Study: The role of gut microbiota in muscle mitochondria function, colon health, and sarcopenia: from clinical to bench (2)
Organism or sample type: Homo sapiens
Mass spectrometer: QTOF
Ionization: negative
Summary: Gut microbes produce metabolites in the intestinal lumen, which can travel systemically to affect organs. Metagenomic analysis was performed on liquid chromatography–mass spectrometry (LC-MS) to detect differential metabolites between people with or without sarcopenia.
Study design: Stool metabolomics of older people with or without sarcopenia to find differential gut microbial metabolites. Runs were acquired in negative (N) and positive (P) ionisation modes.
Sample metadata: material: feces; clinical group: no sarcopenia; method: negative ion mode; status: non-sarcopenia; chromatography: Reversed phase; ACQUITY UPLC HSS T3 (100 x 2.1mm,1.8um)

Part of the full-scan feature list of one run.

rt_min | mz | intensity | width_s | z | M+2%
1.45 | 201.889 | 7.8e2 | 24 | - | -
1.45 | 115.041 | 6.7e2 | 10 | - | -
1.45 | 139.873 | 2.8e2 | 7 | - | -
1.45 | 158.082 | 2.7e2 | 3 | - | -
1.46 | 203.886 | 5.7e2 | 23 | - | -
1.46 | 157.863 | 3.3e2 | 21 | - | -
1.46 | 153.041 | 4.5e2 | 6 | - | -
1.46 | 181.839 | 4.0e2 | 20 | - | -
1.47 | 179.841 | 8.1e2 | 23 | - | -
1.47 | 287.076 | 2.5e2 | 3 | - | -
1.48 | 180.053 | 1.4e3 | 6 | - | -
1.48 | 196.048 | 1.3e3 | 5 | - | -
1.48 | 329.084 | 5.0e2 | 5 | - | -
1.48 | 102.056 | 2.9e2 | 3 | - | -
1.49 | 468.150 | 6.7e2 | 5 | - | -
1.49 | 304.063 | 3.7e2 | 2 | - | -
1.50 | 302.065 | 1.1e3 | 6 | - | -
1.50 | 495.169 | 1.0e3 | 6 | - | -
1.50 | 255.135 | 8.9e2 | 5 | - | -
1.50 | 150.042 | 6.5e2 | 6 | - | -
1.51 | 186.883 | 4.0e2 | 20 | - | -
1.51 | 386.037 | 3.0e2 | 5 | - | -
1.51 | 151.887 | 2.7e2 | 4 | - | -
1.51 | 119.947 | 2.7e2 | 4 | - | -
1.51 | 267.074 | 3.8e2 | 7 | - | -
1.52 | 167.882 | 4.1e2 | 12 | - | -
1.53 | 255.858 | 4.7e2 | 7 | - | -
1.54 | 253.861 | 1.1e3 | 5 | - | -
1.54 | 275.907 | 7.0e2 | 5 | - | -
1.54 | 277.904 | 5.4e2 | 5 | - | -
1.54 | 182.896 | 4.0e2 | 4 | - | -
1.54 | 241.927 | 3.7e2 | 4 | - | -
1.55 | 239.932 | 9.1e2 | 6 | - | -
1.55 | 263.976 | 4.5e2 | 3 | - | -
1.55 | 216.886 | 3.4e2 | 4 | - | -
1.56 | 251.863 | 1.1e3 | 5 | - | -
1.56 | 200.863 | 8.7e2 | 5 | - | -
1.56 | 159.066 | 8.6e2 | 5 | - | -
1.56 | 202.861 | 5.3e2 | 5 | - | -
1.57 | 156.067 | 6.3e2 | 7 | - | -
1.58 | 217.119 | 4.0e2 | 6 | - | -
1.59 | 182.044 | 8.1e2 | 9 | - | -
1.59 | 257.078 | 5.2e2 | 6 | - | -
1.59 | 195.933 | 4.9e2 | 20 | - | -
1.60 | 121.923 | 3.9e2 | 9 | - | -
1.60 | 305.087 | 3.2e2 | 2 | - | -
1.61 | 194.928 | 1.1e3 | 25 | - | -
1.61 | 243.897 | 6.6e2 | 20 | - | -
1.61 | 138.031 | 4.6e2 | 5 | - | -
1.61 | 129.056 | 3.2e2 | 9 | - | -
1.61 | 245.869 | 2.8e2 | 4 | - | -
1.62 | 210.900 | 5.1e2 | 24 | - | -
1.62 | 193.815 | 3.9e2 | 17 | - | -
1.62 | 201.835 | 2.6e2 | 6 | - | -
1.63 | 539.139 | 6.5e2 | 4 | - | -
1.63 | 167.909 | 3.6e2 | 22 | - | -
1.63 | 146.939 | 2.7e2 | 7 | - | -
1.64 | 192.958 | 6.4e2 | 24 | - | -
1.64 | 245.896 | 3.8e2 | 19 | - | -
1.64 | 198.907 | 3.4e2 | 20 | - | -
1.65 | 103.921 | 1.1e3 | 71 | - | -
1.65 | 177.845 | 8.8e2 | 23 | - | -
1.65 | 184.885 | 5.3e2 | 20 | - | -
1.65 | 335.065 | 4.8e2 | 5 | - | -
1.66 | 223.848 | 7.4e2 | 22 | - | -
1.66 | 141.017 | 4.8e2 | 15 | - | -
1.66 | 115.041 | 3.4e2 | 3 | - | -
1.66 | 178.834 | 9.4e2 | 105 | - | -
1.66 | 197.903 | 4.6e2 | 23 | - | -
1.67 | 145.862 | 4.7e2 | 23 | - | -
1.68 | 387.140 | 7.0e2 | 8 | - | -
1.71 | 153.017 | 1.1e3 | 5 | - | -
1.71 | 134.047 | 5.2e2 | 3 | - | -
1.71 | 302.066 | 5.0e2 | 3 | - | -
1.71 | 237.933 | 4.2e2 | 5 | - | -
1.71 | 258.143 | 3.0e2 | 2 | - | -
1.71 | 281.913 | 9.3e2 | 6 | - | -
1.71 | 266.950 | 9.0e2 | 6 | - | -
1.71 | 220.931 | 8.1e2 | 5 | - | -
1.71 | 139.889 | 7.6e2 | 5 | - | -
1.71 | 282.918 | 7.5e2 | 5 | - | -
1.71 | 261.978 | 6.6e2 | 5 | - | -
1.71 | 301.024 | 6.5e2 | 4 | - | -
1.71 | 289.881 | 4.1e2 | 4 | - | -
1.71 | 555.136 | 3.9e2 | 3 | - | -
1.71 | 185.875 | 3.7e2 | 28 | - | -
1.72 | 231.978 | 1.4e3 | 6 | - | -
1.72 | 285.059 | 1.1e3 | 4 | - | -
1.72 | 216.012 | 1.1e3 | 6 | - | -
1.72 | 188.993 | 5.3e2 | 5 | - | -
1.72 | 351.965 | 4.9e2 | 3 | - | -
1.72 | 215.056 | 4.5e2 | 9 | - | -
1.72 | 288.931 | 4.5e2 | 6 | - | -
1.72 | 323.006 | 4.3e2 | 3 | - | -
1.72 | 303.988 | 4.0e2 | 5 | - | -
1.73 | 187.108 | 6.7e2 | 7 | - | -
1.73 | 185.963 | 6.6e2 | 5 | - | -
1.73 | 183.879 | 6.6e2 | 5 | - | -
1.73 | 259.894 | 6.0e2 | 5 | - | -
1.73 | 229.003 | 5.7e2 | 5 | - | -
1.73 | 208.062 | 5.3e2 | 5 | - | -
1.73 | 204.959 | 4.8e2 | 6 | - | -
1.73 | 253.904 | 4.0e2 | 4 | - | -
1.73 | 222.928 | 3.0e2 | 3 | - | -
1.74 | 201.124 | 6.5e2 | 8 | - | -
1.74 | 197.068 | 5.0e2 | 3 | - | -
1.74 | 195.053 | 3.8e2 | 3 | - | -
1.74 | 256.119 | 3.7e2 | 4 | - | -
1.75 | 237.099 | 3.4e2 | 3 | - | -
1.76 | 231.135 | 5.2e2 | 5 | - | -
1.76 | 983.990 | 2.9e2 | 6 | - | -
1.76 | 517.213 | 3.7e2 | 5 | - | -
1.78 | 130.943 | 4.9e2 | 67 | - | -
1.78 | 214.880 | 2.9e2 | 7 | - | -
1.79 | 530.128 | 1.2e3 | 4 | - | -
1.79 | 493.168 | 5.5e2 | 13 | - | -
1.80 | 579.145 | 1.2e3 | 4 | 1 | -
1.80 | 415.028 | 5.8e2 | 16 | - | -
1.80 | 115.040 | 4.9e2 | 18 | - | -
1.80 | 246.075 | 4.9e2 | 3 | - | -
1.80 | 520.186 | 4.2e2 | 6 | - | -
1.81 | 284.021 | 7.6e2 | 4 | - | -
1.81 | 249.049 | 7.1e2 | 4 | - | -
1.81 | 254.975 | 6.1e2 | 3 | - | -
1.81 | 480.028 | 4.7e2 | 2 | - | -
1.81 | 123.902 | 4.3e2 | 3 | - | -
1.81 | 324.913 | 3.9e2 | 3 | - | -
1.81 | 360.006 | 3.3e2 | 3 | - | -
1.81 | 103.055 | 5.6e2 | 3 | - | -
1.81 | 176.035 | 5.2e2 | 3 | - | -
1.81 | 326.910 | 4.6e2 | 2 | - | -
1.81 | 322.060 | 4.2e2 | 3 | - | -
1.81 | 202.072 | 4.2e2 | 5 | - | -
1.81 | 97.961 | 3.8e2 | 10 | - | -
1.81 | 325.036 | 3.5e2 | 2 | - | -
1.81 | 162.020 | 3.5e2 | 2 | - | -
1.81 | 300.991 | 3.4e2 | 2 | - | -
1.82 | 124.891 | 3.9e2 | 30 | - | -
1.82 | 337.024 | 3.3e2 | 2 | - | -
1.83 | 160.040 | 3.9e2 | 4 | - | -
1.85 | 175.062 | 9.2e2 | 6 | - | -
1.85 | 201.835 | 3.7e2 | 8 | - | -
1.85 | 157.863 | 3.4e2 | 4 | - | -
1.86 | 108.020 | 9.2e2 | 3 | - | -
1.86 | 225.088 | 6.9e2 | 4 | - | -
1.86 | 406.161 | 3.7e2 | 2 | - | -
1.86 | 392.966 | 5.6e2 | 3 | - | -
1.86 | 239.905 | 4.2e2 | 2 | - | -
1.87 | 173.082 | 1.1e3 | 3 | - | -
1.87 | 414.035 | 7.4e2 | 3 | - | -
1.87 | 389.991 | 7.1e2 | 3 | - | -
1.87 | 369.943 | 4.6e2 | 2 | - | -
1.87 | 339.051 | 4.5e2 | 3 | - | -
1.87 | 125.036 | 3.6e2 | 2 | - | -
1.87 | 391.989 | 2.9e2 | 3 | - | -
1.88 | 241.920 | 6.5e2 | 4 | - | -
1.88 | 383.987 | 5.1e2 | 3 | - | -
1.88 | 243.917 | 4.1e2 | 2 | - | -
1.88 | 363.949 | 3.4e2 | 2 | - | -
1.89 | 159.066 | 3.9e2 | 13 | - | -
1.89 | 267.940 | 2.7e2 | 6 | - | -
1.90 | 286.002 | 3.7e2 | 6 | - | -
1.90 | 254.948 | 3.5e2 | 4 | - | -
1.90 | 240.051 | 3.3e2 | 5 | - | -
1.91 | 539.139 | 5.7e2 | 2 | - | -
1.91 | 259.130 | 5.3e2 | 5 | - | -
1.91 | 59.015 | 3.5e2 | 18 | - | -
1.91 | 363.942 | 2.9e2 | 3 | - | -
1.92 | 243.898 | 6.4e2 | 11 | - | -
1.92 | 161.082 | 4.1e2 | 3 | - | -
1.92 | 595.140 | 2.9e2 | 2 | - | -
1.93 | 288.155 | 5.2e2 | 5 | - | -
1.93 | 173.045 | 4.4e2 | 6 | - | -
1.93 | 983.990 | 3.1e2 | 7 | - | -
1.94 | 211.047 | 4.8e2 | 3 | - | -
1.94 | 190.051 | 3.6e2 | 6 | - | -
1.94 | 198.907 | 3.2e2 | 9 | - | -
1.95 | 283.039 | 3.2e2 | 2 | - | -
1.95 | 207.968 | 2.9e2 | 3 | - | -
1.95 | 393.893 | 2.6e2 | 2 | - | -
1.95 | 122.894 | 1.2e3 | 34 | - | -
1.95 | 232.975 | 4.8e2 | 97 | - | -
1.95 | 195.906 | 2.8e2 | 4 | - | -
1.96 | 245.895 | 5.6e2 | 37 | - | -
1.96 | 229.082 | 4.0e2 | 2 | - | -
1.97 | 236.056 | 4.4e2 | 8 | - | -
1.98 | 563.151 | 1.3e3 | 3 | - | -
1.98 | 223.846 | 7.6e2 | 68 | - | -
1.98 | 90.986 | 4.2e2 | 5 | - | -
1.98 | 227.903 | 3.9e2 | 20 | - | -
1.98 | 186.856 | 3.5e2 | 12 | - | -
1.99 | 258.145 | 4.9e2 | 4 | - | -
1.99 | 121.923 | 3.8e2 | 13 | - | -
2.00 | 144.045 | 3.8e2 | 5 | - | -
2.00 | 167.909 | 3.5e2 | 15 | - | -
2.00 | 220.846 | 2.6e2 | 3 | - | -
2.00 | 530.128 | 9.8e2 | 3 | - | -
2.00 | 167.882 | 3.0e2 | 14 | - | -
2.00 | 89.025 | 2.9e2 | 4 | - | -
2.02 | 570.135 | 1.3e3 | 3 | - | -
